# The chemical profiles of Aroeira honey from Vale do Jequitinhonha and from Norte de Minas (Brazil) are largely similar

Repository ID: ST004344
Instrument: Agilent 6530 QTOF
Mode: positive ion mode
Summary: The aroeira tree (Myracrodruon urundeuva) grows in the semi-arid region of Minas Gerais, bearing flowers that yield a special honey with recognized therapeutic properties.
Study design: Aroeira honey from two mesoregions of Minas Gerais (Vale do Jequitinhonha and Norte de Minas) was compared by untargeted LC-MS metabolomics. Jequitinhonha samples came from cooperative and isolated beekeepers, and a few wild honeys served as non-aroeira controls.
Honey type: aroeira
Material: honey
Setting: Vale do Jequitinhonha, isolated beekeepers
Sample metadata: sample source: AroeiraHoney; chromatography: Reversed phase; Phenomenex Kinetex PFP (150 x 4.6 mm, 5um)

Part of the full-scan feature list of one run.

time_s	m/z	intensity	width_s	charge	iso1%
719	336.157	3.7e3	5	-	-
719	313.123	2.7e3	5	-	-
719	431.195	1.5e3	6	-	-
719	143.059	1.4e3	9	-	-
719	428.163	1.2e3	6	-	-
719	317.125	1.2e3	5	-	-
719	111.011	1.1e3	5	-	-
719	441.293	1.0e3	7	-	-
720	109.074	1.9e3	7	-	-
720	414.267	1.7e3	8	-	-
720	200.105	1.6e3	4	-	-
720	351.138	1.4e3	5	-	-
720	376.204	1.4e3	4	-	-
720	105.034	1.3e3	13	-	-
720	298.113	1.3e3	3	-	-
720	149.112	1.1e3	6	-	-
720	144.100	1.0e3	6	-	-
720	443.801	1.0e3	9	-	-
720	191.103	1.0e3	6	-	-
720	353.242	2.4e3	5	-	-
720	217.105	1.4e3	10	-	-
720	223.061	1.3e3	5	-	-
720	250.085	1.0e3	3	-	-
720	162.111	1.0e3	14	-	-
721	223.132	1.6e3	7	-	-
721	150.121	1.4e3	3	-	-
721	441.299	1.2e3	4	-	-
721	303.144	1.2e3	7	-	-
721	149.095	1.1e3	4	-	-
721	123.115	1.1e3	4	-	-
721	325.162	1.0e3	8	-	-
721	159.082	1.8e3	45	-	-
721	175.085	1.8e3	5	-	-
721	399.092	1.7e3	4	-	-
721	112.955	1.6e3	7	-	-
721	109.102	1.5e3	8	-	-
721	241.122	1.4e3	4	-	-
721	158.189	1.4e3	4	-	-
721	439.080	1.3e3	4	-	-
721	126.967	1.3e3	20	-	-
721	198.149	1.2e3	8	-	-
721	273.098	1.1e3	6	-	-
721	167.033	1.0e3	16	-	-
721	281.135	1.0e3	5	-	-
721	336.106	1.0e3	3	-	-
721	170.995	9.6e2	3	-	-
722	158.153	3.7e3	27	-	-
722	341.150	1.8e3	5	-	-
722	625.305	1.7e3	3	-	-
722	114.091	1.3e3	17	-	-
722	369.145	1.1e3	4	-	-
723	227.125	1.5e3	8	-	-
723	137.131	1.3e3	5	-	-
723	128.143	9.7e2	8	-	-
724	115.957	1.7e3	5	-	-
724	198.146	1.3e3	4	-	-
725	143.958	3.3e3	6	-	-
725	111.010	1.9e3	5	-	-
725	182.962	1.3e3	4	-	-
725	225.108	1.1e3	4	-	-
725	201.121	9.4e2	4	-	-
725	293.130	1.0e3	5	-	-
726	299.090	4.0e3	5	-	-
726	151.035	3.0e3	6	-	-
726	205.085	2.3e3	7	-	-
726	325.105	2.2e3	5	-	-
726	160.076	2.0e3	8	-	-
726	143.000	1.8e3	3	-	-
726	197.079	1.8e3	4	-	-
726	185.042	1.7e3	5	-	-
726	155.106	1.3e3	4	-	-
726	105.072	1.0e3	3	-	-
726	118.065	9.8e2	12	-	-
727	285.113	4.0e3	4	-	-
727	171.101	3.0e3	5	-	-
727	138.089	2.3e3	7	-	-
727	112.007	2.3e3	7	-	-
727	141.091	1.8e3	5	-	-
727	139.964	1.3e3	5	-	-
727	179.071	1.3e3	6	-	-
727	145.954	1.0e3	6	-	-
727	330.127	1.3e3	6	-	-
727	315.154	1.0e3	3	-	-
728	128.986	1.8e3	6	-	-
728	158.997	1.4e3	5	-	-
728	113.963	2.2e3	9	-	-
